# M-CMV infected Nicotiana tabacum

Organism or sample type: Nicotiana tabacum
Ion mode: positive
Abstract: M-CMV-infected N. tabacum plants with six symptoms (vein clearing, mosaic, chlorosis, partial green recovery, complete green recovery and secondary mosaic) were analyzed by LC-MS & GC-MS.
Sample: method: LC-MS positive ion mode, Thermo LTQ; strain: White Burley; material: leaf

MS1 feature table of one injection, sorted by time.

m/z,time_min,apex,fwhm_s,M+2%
154.8,0.02,3.9e5,2,-
136.9,0.02,2.9e5,2,-
182.8,0.02,1.0e5,2,-
164.9,0.02,8.7e4,2,-
156.9,0.02,5.6e4,2,-
138.2,0.53,5.0e5,3,-
135.0,0.53,1.6e5,5,-
262.7,0.53,1.1e5,5,-
180.1,0.53,1.0e5,5,-
106.0,0.53,9.5e4,5,-
166.8,0.54,2.9e6,4,-
136.9,0.54,1.1e6,5,-
234.0,0.54,1.8e5,4,-
184.0,0.55,1.1e5,5,-
156.1,0.55,8.5e4,5,-
152.0,0.55,4.6e5,5,-
122.9,0.56,5.1e6,5,15
150.9,0.56,2.0e6,5,-
146.2,0.56,9.4e5,5,-
218.8,0.56,8.2e5,5,-
234.7,0.56,8.0e5,5,16
120.9,0.56,7.2e5,5,-
105.0,0.56,6.7e5,5,-
166.2,0.56,5.9e5,3,-
180.8,0.56,4.1e5,5,-
148.8,0.56,4.0e5,5,-
220.9,0.56,2.7e5,5,-
219.9,0.56,2.7e5,4,-
89.1,0.56,1.4e5,4,-
107.0,0.56,1.1e5,4,-
248.2,0.56,7.8e4,4,-
142.9,0.56,7.1e4,5,-
216.9,0.56,7.0e4,4,-
252.1,0.56,6.7e4,3,-
348.7,0.56,6.7e4,4,-
138.8,0.57,3.4e6,5,2
152.9,0.57,6.5e5,5,-
164.8,0.57,4.6e5,5,-
194.7,0.57,3.4e5,4,-
184.6,0.57,3.0e5,5,-
